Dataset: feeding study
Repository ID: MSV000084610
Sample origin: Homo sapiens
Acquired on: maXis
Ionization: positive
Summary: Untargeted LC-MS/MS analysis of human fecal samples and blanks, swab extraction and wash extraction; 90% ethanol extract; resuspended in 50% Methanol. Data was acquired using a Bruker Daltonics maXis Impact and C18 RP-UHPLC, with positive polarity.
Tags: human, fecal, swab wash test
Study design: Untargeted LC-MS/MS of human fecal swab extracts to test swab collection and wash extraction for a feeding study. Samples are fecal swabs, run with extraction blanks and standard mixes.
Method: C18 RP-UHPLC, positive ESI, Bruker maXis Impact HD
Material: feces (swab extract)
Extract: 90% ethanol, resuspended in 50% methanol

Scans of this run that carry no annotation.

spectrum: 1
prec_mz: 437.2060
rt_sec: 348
m_z: [97.0642,123.0820,135.1171,145.1002,147.1161,159.1159,166.0854,180.1013,192.1007,209.0775,224.1061,225.1144,235.1307,252.1014,284.1248,289.1574,294.1114,310.1055,312.1217,313.1273,314.1356,347.1245,365.1389,381.3094,397.2606,399.3233,435.2707,437.2125]
int: [9,8,7,7,6,7,20,27,18,17,17,6,7,26,11,7,7,15,100,12,7,8,8,7,7,17,14,13]

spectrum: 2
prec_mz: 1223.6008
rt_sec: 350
m_z: [303.1687,347.1257,365.1369,506.1949,508.2103,509.2148,615.3112,617.2882,631.2772,632.2813,633.2843,635.2753,637.2935,1223.5989]
int: [4,3,4,2,8,2,5,4,100,34,9,3,8,44]

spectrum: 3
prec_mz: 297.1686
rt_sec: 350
m_z: [106.0649,107.0719,108.0798,110.0600,120.0802,121.0889,124.0733,125.0832,126.0902,131.0725,132.0797,134.0956,136.0750,138.0904,140.0780,148.0752,154.0751,164.0705,166.0855,167.0887,179.0925,180.1011,181.1044,211.1218,225.1371,271.1438,272.1435,285.1586]
int: [8,3,3,21,11,4,18,25,23,91,13,6,11,6,11,4,37,19,100,9,10,63,7,5,4,23,4,9]

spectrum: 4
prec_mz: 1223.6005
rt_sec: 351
m_z: [123.0790,300.2897,303.1680,313.1505,347.1260,365.1338,452.1898,506.1922,508.2101,509.2090,512.2183,591.3150,593.3322,615.3105,616.3102,617.2869,631.2780,632.2809,633.2859,634.2927,635.2717,637.2932,638.2909,1223.5989]
int: [2,2,7,3,5,3,3,2,7,3,2,3,2,11,6,6,100,33,8,2,4,12,2,39]

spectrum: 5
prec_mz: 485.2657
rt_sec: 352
m_z: [103.0394,137.0561,162.1116,163.1148,180.1004,181.0844,209.0790,324.1606,342.1692,426.1929]
int: [3,3,100,12,2,2,2,3,3,11]

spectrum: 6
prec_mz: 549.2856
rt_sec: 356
m_z: [123.0416,123.0802,123.1157,124.0789,135.0784,137.0576,139.0718,161.1305,175.1483,179.0710,180.0995,181.0815,197.0779,237.1067,255.1185,267.1202,289.1550,303.1727,309.1657,315.1925,412.1874,447.2405,451.3197,455.3122,465.2525,547.2700,547.3786,549.2847]
int: [28,23,8,12,9,16,9,17,9,8,24,8,10,10,8,11,11,10,10,22,31,9,9,12,11,10,44,100]

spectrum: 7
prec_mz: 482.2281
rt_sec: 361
m_z: [103.0387,123.0417,133.1014,137.0572,147.1139,151.0752,152.0700,161.1320,162.1118,163.1151,173.1337,175.1464,177.0882,179.0675,193.0829,194.0802,195.0998,237.1106,239.0863,253.1377,277.1403,289.1541,295.1507,301.1539,324.1617,342.1733,426.1953,427.1982]
int: [2,6,3,3,2,4,6,3,100,6,3,2,3,2,4,10,3,5,2,2,4,17,3,14,7,3,12,3]

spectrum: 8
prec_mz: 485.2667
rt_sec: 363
m_z: [95.0851,103.0403,123.0439,123.0803,137.0572,137.0946,139.0057,139.0763,152.0718,162.1123,163.0737,163.1167,181.0838,194.0795,195.0890,197.0772,209.0785,229.1331,237.1070,289.1538,290.1591,295.1515,301.1534,302.1553,324.1614,426.1948,427.1994,483.2546]
int: [4,4,5,6,6,4,4,4,21,100,4,9,4,28,5,6,9,17,6,61,14,4,33,11,5,11,5,4]

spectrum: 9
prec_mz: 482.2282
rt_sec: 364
m_z: [103.0407,109.0995,123.0414,145.1009,152.0702,153.0751,159.1180,161.1325,162.1126,166.0849,173.1324,175.1474,180.1016,191.1091,193.0815,194.0810,195.0845,209.0761,229.1328,230.1386,237.1077,289.1537,290.1573,295.1443,301.1543,302.1589,383.3291,426.1933]
int: [7,5,15,8,42,7,7,6,85,10,5,6,5,6,6,63,7,8,24,6,12,100,17,5,64,16,5,9]

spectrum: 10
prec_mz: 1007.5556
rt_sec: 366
m_z: [453.3349,471.3450,472.3481,551.3032,552.3060,553.3039]
int: [3,4,2,100,36,10]

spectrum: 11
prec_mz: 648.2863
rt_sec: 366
m_z: [97.0667,113.0595,121.1003,123.0439,149.1300,177.1637,189.1637,195.9604,211.0923,301.1523,355.2613,453.3333,454.3426,509.2986,510.2977,527.3010,551.3005,552.3005,589.2496,590.2558,591.2487,598.2864,607.2603,608.2667,609.2655,625.2692,626.2768,627.2758]
int: [6,4,4,10,4,4,5,4,4,5,5,26,6,5,4,4,10,4,34,11,6,5,100,32,10,42,12,7]

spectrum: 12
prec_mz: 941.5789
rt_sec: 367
m_z: [309.2574,337.2527,355.2631,356.2657,373.2733,374.2767,391.2835,392.2871,453.3356,454.3394,471.3464,472.3495,551.3029,552.3059,553.3049]
int: [5,2,10,3,18,5,11,3,15,5,8,3,100,34,10]

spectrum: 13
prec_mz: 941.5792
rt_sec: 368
m_z: [309.2575,337.2529,355.2632,356.2661,373.2735,374.2769,391.2834,392.2873,453.3361,454.3397,471.3463,472.3502,551.3032,552.3063,553.3044]
int: [6,2,10,3,18,5,10,3,15,5,8,3,100,33,10]

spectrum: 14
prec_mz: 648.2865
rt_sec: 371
m_z: [97.0655,121.0631,123.0430,123.0791,136.9218,137.0581,169.0871,180.1016,197.0785,227.1266,255.1229,301.1552,311.1494,325.2517,329.1502,343.1644,355.2629,371.2567,453.3364,454.3420,509.2925,551.3116,589.2521,590.2584,607.2614,608.2651,625.2697,626.2759]
int: [19,12,15,21,14,15,12,31,12,12,13,11,20,10,11,13,12,22,63,23,12,16,25,10,100,27,53,13]

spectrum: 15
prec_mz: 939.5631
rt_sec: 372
m_z: [371.2568,373.2731,453.3357,454.3388,471.3470,551.3030,552.3064,553.3052]
int: [3,2,13,4,4,100,33,9]

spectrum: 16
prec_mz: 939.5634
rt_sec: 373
m_z: [355.2626,373.2744,391.2854,453.3359,454.3382,471.3456,551.3029,552.3057,553.3055]
int: [3,5,3,13,4,5,100,32,8]

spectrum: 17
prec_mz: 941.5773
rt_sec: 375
m_z: [355.2642,371.2598,373.2742,391.2829,453.3358,454.3401,471.3466,472.3501,551.3031,552.3065,553.3043,554.3080]
int: [3,2,6,3,13,4,6,2,100,33,10,2]

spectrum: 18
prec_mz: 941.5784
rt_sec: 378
m_z: [309.2578,355.2640,373.2726,374.2791,391.2837,453.3367,454.3405,471.3474,472.3531,551.3030,552.3068,553.3070]
int: [2,4,7,2,5,11,5,7,2,100,35,12]

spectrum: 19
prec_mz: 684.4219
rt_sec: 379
m_z: [123.0419,137.0584,144.1021,162.1127,163.1149,179.0683,180.1027,197.0787,209.0773,293.1359,295.1158,303.1709,323.1847,382.2597,394.2572,398.2316,500.2661,607.2617,682.4105,684.4197]
int: [5,3,3,100,5,2,8,3,3,2,2,6,5,8,3,5,6,2,2,25]

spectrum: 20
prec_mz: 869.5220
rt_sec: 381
m_z: [471.3481,551.3035,552.3066,553.3052,554.3092]
int: [3,100,34,11,2]

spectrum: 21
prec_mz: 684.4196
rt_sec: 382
m_z: [97.0649,123.0406,162.1124,163.1154,180.1026,181.0827,193.0822,195.1014,197.0789,209.0784,221.1145,223.0935,237.1096,251.1271,255.1226,267.1207,281.1387,295.1531,297.1283,301.1556,303.1698,323.1443,341.1565,382.2635,395.1725,607.2628,682.4064,684.4208]
int: [6,11,100,9,11,10,8,6,8,13,6,9,8,6,7,9,7,11,6,6,8,8,7,7,6,7,6,19]

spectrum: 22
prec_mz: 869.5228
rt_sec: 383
m_z: [235.1695,453.3374,471.3483,551.3038,552.3066,553.3056]
int: [8,4,2,100,36,12]

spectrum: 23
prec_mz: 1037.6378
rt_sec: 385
m_z: [111.0804,123.0802,135.0811,180.1035,337.1071,357.2846,453.3358,469.0472,469.3002,487.3415,488.3457,489.3429,551.3037,552.3094,553.3070]
int: [3,4,2,2,4,2,12,4,2,100,31,7,16,6,3]

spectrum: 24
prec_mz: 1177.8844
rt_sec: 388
m_z: [339.2687,355.2636,357.2792,358.2826,359.2859,373.2742,375.2895,376.2935,785.5905,786.5959]
int: [6,3,100,27,4,4,16,5,10,5]

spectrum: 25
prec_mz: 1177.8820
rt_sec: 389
m_z: [339.2679,355.2649,357.2790,358.2809,359.2832,373.2776,374.2773,375.2896,376.2920,783.5837,785.5911,786.5945]
int: [7,3,100,26,3,5,2,13,4,2,9,6]

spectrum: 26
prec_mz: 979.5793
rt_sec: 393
m_z: [546.3193,547.3247,548.3356,564.3329,565.3359,566.3425,591.3164,592.3206,671.4095,689.4156,690.4193,691.4272,692.4389,854.4944,855.4966]
int: [4,2,2,69,22,10,10,4,3,100,49,21,6,8,5]

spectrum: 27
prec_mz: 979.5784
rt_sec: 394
m_z: [343.1652,546.3178,547.3266,548.3354,549.3403,564.3330,565.3370,566.3477,567.3571,568.3574,591.3171,592.3235,671.4057,689.4172,690.4202,691.4254,692.4317,711.4019,729.4175,836.4839,854.4968,855.4974]
int: [3,5,3,3,2,65,26,15,5,2,11,3,3,100,49,19,6,2,3,2,10,5]

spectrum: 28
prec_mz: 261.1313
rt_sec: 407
m_z: [97.0658,109.0660,111.0815,121.0661,121.1017,133.1003,135.0800,137.0977,139.0146,161.0968,167.0707,169.0860,217.1256,259.1142,261.1318]
int: [7,15,8,8,7,6,8,9,12,6,8,8,6,15,100]

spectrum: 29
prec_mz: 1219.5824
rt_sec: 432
m_z: [123.0823,180.1027,181.0869,195.0980,209.0772,301.1556,302.1643,303.1710,313.1492,325.1559,345.1156,585.2800,591.3203,613.3038,615.2745,629.2670,630.2728,631.2753,635.2886,645.2734,647.2775,648.2821,649.2807,931.4308,932.4338,1219.5797]
int: [3,2,3,2,2,7,2,4,2,5,2,2,7,17,2,54,19,4,11,2,100,29,6,5,2,78]

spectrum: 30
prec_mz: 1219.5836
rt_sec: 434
m_z: [97.0658,123.0814,137.0569,181.0871,195.1028,211.0949,237.1114,239.1292,253.0786,301.1569,303.1712,313.1541,323.1584,325.1575,591.3197,613.3018,614.3103,629.2701,630.2722,635.2919,636.2823,647.2787,648.2820,649.2776,651.2764,931.4406,1217.6085,1219.5850]
int: [5,4,4,5,3,3,4,3,4,13,10,4,3,5,8,22,3,36,19,5,3,100,30,10,5,4,4,55]

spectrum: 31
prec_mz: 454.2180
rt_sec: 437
m_z: [95.0864,107.0860,109.1023,119.0856,121.1016,123.0430,135.1181,138.0922,151.1104,159.1170,161.1349,175.1075,177.1642,187.1480,189.1649,209.0775,217.1600,229.1360,231.1754,235.1716,249.1874,285.2209,288.1502,289.1543,303.2316,407.3326,435.3275,439.3611]
int: [41,73,45,37,40,37,93,82,38,33,59,35,35,38,71,34,51,44,61,33,62,44,54,43,100,48,52,58]

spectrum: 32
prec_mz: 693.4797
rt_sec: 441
m_z: [123.0438,123.0806,169.0867,181.0857,193.0828,195.1027,197.0802,209.0793,221.0911,221.1246,223.0962,225.1140,237.1104,251.1273,267.1230,321.2400,329.1585,353.1553,357.1530,365.1363,369.1962,387.2034,471.3516,472.3553,566.3518,691.3304,691.3987,693.4796]
int: [4,3,1,3,2,2,3,2,1,1,2,1,2,2,2,2,2,1,1,2,1,2,2,1,2,1,1,100]

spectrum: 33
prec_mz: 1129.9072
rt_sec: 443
m_z: [149.1335,163.1490,169.1235,177.1649,191.1804,195.1397,209.1548,223.1697,245.2280,249.1870,263.2026,323.2752,341.2863,342.2896,359.2967,360.3002,361.3037]
int: [3,3,2,3,2,4,3,3,2,3,3,5,14,4,100,26,3]

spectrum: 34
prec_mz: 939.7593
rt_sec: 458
m_z: [339.2249,345.2403,357.2336,358.2372,375.2440,376.2473,469.3310,639.4899,640.4929,641.4946]
int: [14,3,34,7,17,4,2,100,44,10]

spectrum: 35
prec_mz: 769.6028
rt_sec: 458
m_z: [109.1033,123.0427,123.0819,133.0875,137.0579,177.1156,181.0841,191.1820,193.0834,197.0813,209.0800,211.0958,223.0936,235.1694,237.1153,253.1063,267.1238,295.1544,317.2130,357.2362,423.3245,469.3340,470.3377,471.3464,472.3533,766.4999,767.4088,767.4933]
int: [2,5,2,3,3,4,4,2,3,2,4,2,3,2,3,2,2,2,2,2,3,100,38,31,8,2,2,29]

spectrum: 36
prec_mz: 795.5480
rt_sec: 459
m_z: [123.0423,123.0813,137.0578,179.1077,181.0866,193.0879,195.1014,209.0800,211.0939,223.0973,237.1137,255.1179,271.1208,323.2581,345.1482,419.1901,459.2224,793.5139,795.5475]
int: [1,1,1,1,1,1,1,1,1,1,1,1,1,2,1,1,1,1,100]

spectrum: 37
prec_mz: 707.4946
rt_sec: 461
m_z: [123.0427,181.0840,197.0793,209.0791,237.1131,255.1192,329.1599,335.1852,339.1433,707.4948]
int: [1,1,1,1,1,1,1,1,1,100]

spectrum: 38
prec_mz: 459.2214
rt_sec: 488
m_z: [95.0864,97.0660,109.0654,111.0805,113.0587,121.0627,121.1031,123.0426,123.0821,125.0602,138.0647,139.0760,149.0959,177.1638,181.0840,183.0614,195.0994,197.0809,209.0799,213.1125,239.0869,253.1098,255.1227,269.1388,281.0529,299.0632,457.3515,459.2242]
int: [5,10,4,4,4,4,4,11,8,3,5,4,6,3,6,4,7,8,6,3,4,4,10,6,4,4,100,3]

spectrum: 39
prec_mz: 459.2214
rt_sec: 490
m_z: [97.0653,99.0457,109.1023,123.0416,123.0815,137.0606,137.0963,138.0659,165.0536,169.0882,177.0878,179.1066,181.0834,183.0647,193.0805,195.0998,197.0770,221.1158,223.0651,225.0453,237.1121,253.1027,255.1208,269.1363,281.0517,299.0625,329.1527,457.3505]
int: [5,7,4,20,11,7,4,4,6,6,5,5,8,9,5,6,13,5,9,10,9,6,16,5,6,14,6,100]

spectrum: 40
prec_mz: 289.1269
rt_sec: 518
m_z: [95.0862,97.0647,99.0454,105.0703,109.0637,109.1047,111.0795,123.0802,124.0817,135.0827,137.0549,151.0750,157.0222,163.1143,169.0886,287.1104,289.1258]
int: [11,10,8,5,10,8,13,18,5,5,6,6,6,6,5,9,100]

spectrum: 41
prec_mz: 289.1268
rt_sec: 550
m_z: [95.0873,97.0654,109.0654,109.1008,113.0594,119.0861,121.1016,123.0814,125.0968,132.9820,135.0822,139.0724,139.1118,149.0940,149.1324,151.0749,159.1171,169.0820,170.1124,191.1046,255.1187,287.1178,289.1255]
int: [4,12,5,6,4,8,6,11,4,5,4,4,5,4,4,5,6,4,4,4,4,5,100]

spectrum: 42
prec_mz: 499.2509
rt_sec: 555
m_z: [95.0861,97.0650,123.0421,123.0805,137.0583,138.0650,139.0732,163.0744,165.0903,177.0890,179.0667,179.1063,181.0844,193.0804,195.0984,197.0771,209.0796,223.0939,237.1102,239.1227,251.1284,253.1062,255.1216,267.1230,295.1544,309.1661,497.2356,499.2581]
int: [18,22,100,34,34,19,16,18,18,18,42,21,55,24,36,33,42,20,49,16,21,17,41,21,36,16,16,18]

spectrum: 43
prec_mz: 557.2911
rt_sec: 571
m_z: [123.0411,137.0581,179.0662,179.1057,181.0850,183.0625,193.0843,195.0992,197.0781,209.0769,221.1155,223.0951,235.1308,237.1102,239.1272,251.1223,253.1396,255.1206,267.1193,269.1363,295.1160,295.1517,309.1318,311.1464,313.1611,329.1576,555.2736,557.2928]
int: [100,39,29,26,77,26,28,40,57,55,26,35,23,58,27,25,25,59,37,26,47,55,26,51,29,34,23,35]

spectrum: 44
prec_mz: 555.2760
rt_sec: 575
m_z: [109.1012,121.0645,123.0420,123.0805,137.0581,137.0970,139.0733,177.0883,179.0674,181.0845,183.0629,193.0843,195.1002,197.0800,207.1001,209.0784,237.1098,251.1248,253.1402,255.1188,267.1200,295.1155,295.1500,309.1269,311.1450,552.6354,553.2949,555.2787]
int: [21,21,100,33,51,20,20,24,21,71,24,26,33,34,23,52,69,41,30,34,22,41,29,26,47,46,39,26]

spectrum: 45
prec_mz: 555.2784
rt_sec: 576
m_z: [97.0648,123.0423,123.0805,137.0586,179.1051,181.0836,193.0834,195.0990,197.0779,209.0787,223.0934,235.1312,237.1095,251.1242,253.1039,253.1387,255.1206,267.1217,293.1724,295.1155,295.1519,309.1678,311.1482,325.1603,551.6357,552.6367,553.2889,555.2738]
int: [32,93,57,61,30,64,51,57,59,56,38,33,100,35,38,39,37,39,38,31,62,34,35,32,31,74,33,33]

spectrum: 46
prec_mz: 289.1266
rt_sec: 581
m_z: [93.0708,97.0641,101.0620,107.0885,109.0654,109.0992,111.0449,112.0463,119.0841,121.0631,121.1035,123.0813,136.0905,137.0952,139.0785,139.1113,145.1044,159.1241,169.0878,197.0765,289.1265]
int: [6,5,5,3,9,4,5,3,4,3,11,10,3,3,4,4,3,3,5,4,100]

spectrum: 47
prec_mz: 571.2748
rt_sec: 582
m_z: [123.0423,123.0808,137.0577,179.0696,181.0836,193.0819,195.0990,197.0782,209.0791,211.0966,223.0936,235.1331,237.1098,251.1261,253.1050,253.1443,255.1204,265.1420,267.1212,295.1527,309.1671,311.1472,313.1602,323.1481,325.1624,327.1447,329.1574,569.2991]
int: [94,53,78,42,100,38,38,51,58,28,33,32,44,42,39,25,57,23,37,42,26,43,28,23,34,23,71,39]

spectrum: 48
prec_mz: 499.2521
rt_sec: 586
m_z: [121.0618,123.0421,123.0803,137.0568,163.0748,165.0503,177.0897,179.0705,179.1067,181.0831,183.0630,193.0847,195.1003,197.0793,209.0809,211.0956,221.1147,223.0914,235.1310,237.1103,251.1260,253.1044,255.1205,293.1378,293.1752,295.1518,309.1356,499.2517]
int: [18,100,35,28,17,18,29,28,23,56,23,26,35,46,31,21,23,41,33,49,17,43,63,17,21,30,19,19]

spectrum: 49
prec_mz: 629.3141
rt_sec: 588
m_z: [123.0423,123.0813,137.0579,179.1036,181.0836,183.0643,193.0839,195.1002,197.0792,209.0787,211.0915,223.0961,235.1331,237.1099,251.1261,253.1405,255.1211,295.1500,309.1678,313.1622,323.1469,325.1588,327.1419,329.1574,341.1562,385.1812,627.3284,627.4982]
int: [90,36,46,27,68,54,39,50,61,48,38,36,28,66,42,27,67,29,44,31,29,30,28,100,42,36,28,40]

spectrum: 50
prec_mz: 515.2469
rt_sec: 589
m_z: [113.0591,123.0417,123.0815,137.0574,139.0731,177.0863,179.1045,181.0840,183.0632,193.0841,195.0982,197.0773,209.0791,211.0943,223.0929,237.1117,251.1263,253.1059,255.1209,256.2630,267.1203,269.1343,271.1137,309.1686,325.1625,329.1538,513.2668,513.4089]
int: [20,100,29,56,26,20,28,67,27,25,43,47,63,31,27,47,29,22,51,21,33,22,25,20,22,21,36,27]

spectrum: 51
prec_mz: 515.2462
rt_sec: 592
m_z: [123.0414,123.0818,137.0578,137.0972,138.0639,165.0528,177.0919,179.1048,181.0832,183.0627,193.0833,195.0984,197.0795,209.0779,223.0927,237.1108,251.1261,253.1043,255.1185,256.2643,267.1197,271.1129,283.2621,295.1505,325.1611,383.2048,512.5015,513.2678]
int: [100,41,53,25,26,25,22,31,47,37,30,56,46,34,22,49,40,31,46,22,50,26,21,28,30,24,28,46]
